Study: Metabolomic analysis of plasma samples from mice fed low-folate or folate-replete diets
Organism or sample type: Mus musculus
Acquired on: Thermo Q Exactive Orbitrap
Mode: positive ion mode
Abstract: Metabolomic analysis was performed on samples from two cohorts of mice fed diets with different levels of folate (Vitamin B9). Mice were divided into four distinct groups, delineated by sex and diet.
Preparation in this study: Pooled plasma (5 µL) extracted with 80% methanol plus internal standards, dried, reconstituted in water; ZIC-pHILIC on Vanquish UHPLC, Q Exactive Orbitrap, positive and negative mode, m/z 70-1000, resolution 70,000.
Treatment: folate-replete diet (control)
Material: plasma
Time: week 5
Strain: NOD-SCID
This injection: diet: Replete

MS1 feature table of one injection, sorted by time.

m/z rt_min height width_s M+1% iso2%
140.071 3.07 9.1e4 13 - -
136.087 3.07 6.7e4 6 - -
144.066 3.09 3.2e5 26 - -
150.058 3.09 1.5e5 16 - -
225.110 3.09 8.3e4 18 - -
135.081 3.11 1.0e5 31 - -
138.055 3.11 8.9e4 52 - -
152.107 3.11 8.3e4 40 - -
121.028 3.11 8.2e4 24 - -
227.103 3.11 7.1e4 8 - -
155.070 3.11 6.8e4 30 - -
253.180 3.11 6.2e4 14 - -
328.202 3.11 6.1e4 19 - -
736.575 3.11 5.7e4 13 - -
124.076 3.11 5.4e4 11 - -
201.102 3.13 4.5e5 18 - -
229.097 3.13 2.5e5 17 - -
280.154 3.13 2.1e5 26 - -
212.109 3.13 1.5e5 28 - -
277.118 3.13 1.2e5 19 - -
157.052 3.13 1.0e5 13 - -
191.053 3.13 1.0e5 18 - -
887.563 3.13 6.7e4 11 - -
188.071 3.15 3.8e5 18 - -
130.065 3.15 3.7e5 36 - -
135.096 3.15 2.4e5 11 - -
899.787 3.15 2.2e5 80 - -
205.097 3.15 2.0e5 16 - -
192.087 3.15 1.8e5 10 - -
140.034 3.15 1.3e5 20 - -
203.058 3.15 1.1e5 11 - -
135.056 3.15 8.9e4 11 - -
421.200 3.15 6.9e4 13 - -
828.416 3.15 6.7e4 11 - -
159.092 3.17 2.2e5 17 - -
269.090 3.17 1.4e5 18 - -
801.682 3.17 9.2e4 20 - -
87.175 3.17 8.1e4 41 - -
141.091 3.17 7.6e4 59 - -
799.667 3.17 7.6e4 24 - -
130.032 3.17 7.1e4 19 - -
179.064 3.17 6.8e4 7 - -
104.071 3.19 6.2e5 11 - -
125.096 3.19 1.4e5 44 - -
174.055 3.19 6.8e4 16 - -
830.564 3.19 5.9e4 10 - -
120.056 3.19 5.7e4 7 - -
142.123 3.21 3.5e5 24 - -
202.050 3.21 1.6e5 14 - -
239.175 3.21 1.1e5 22 - -
126.055 3.21 1.1e5 58 - -
304.899 3.21 1.0e5 71 - -
112.076 3.21 8.9e4 43 - -
84.620 3.21 8.6e4 7 - -
229.119 3.21 8.2e4 60 - -
102.063 3.21 6.2e4 16 - -
127.087 3.21 6.1e4 11 - -
382.877 3.23 1.0e5 57 - -
154.123 3.23 8.0e4 17 - -
89.618 3.23 7.9e4 16 - -
243.134 3.23 7.7e4 14 - -
315.253 3.23 6.3e4 20 - -
250.093 3.25 3.6e5 16 - -
188.128 3.25 2.5e5 25 - -
228.232 3.25 1.8e5 38 - -
223.118 3.25 9.6e4 31 - -
137.071 3.25 9.2e4 84 - -
272.186 3.25 8.3e4 26 - -
135.117 3.25 7.0e4 36 - -
212.087 3.27 4.2e5 26 - -
128.071 3.27 3.8e5 35 - -
154.086 3.27 3.5e5 16 - -
212.013 3.27 1.7e5 54 - -
153.055 3.27 1.1e5 16 - -
212.112 3.27 1.0e5 17 - -
263.139 3.27 8.3e4 47 - -
666.618 3.27 6.9e4 18 - -
828.083 3.27 6.7e4 24 - -
171.077 3.27 6.2e4 20 - -
252.997 3.27 5.9e4 60 - -
127.075 3.27 5.2e4 17 - -
146.081 3.29 1.1e5 34 - -
188.092 3.29 1.0e5 26 - -
100.039 3.29 5.7e4 8 - -
251.185 3.29 5.5e4 10 - -
129.066 3.31 1.1e5 80 - -
215.103 3.31 8.7e4 113 - -
171.121 3.31 7.7e4 29 - -
148.043 3.31 7.1e4 16 - -
195.088 3.31 6.7e4 14 - -
746.569 3.31 6.1e4 17 - -
336.181 3.31 6.1e4 8 - -
207.088 3.31 5.7e4 13 - -
332.185 3.31 5.3e4 8 - -
270.315 3.33 5.7e5 69 - -
212.179 3.33 1.5e5 23 - -
135.144 3.33 1.2e5 7 - -
139.075 3.33 8.2e4 6 - -
84.620 3.33 7.9e4 7 - -
82.065 3.33 6.8e4 7 - -
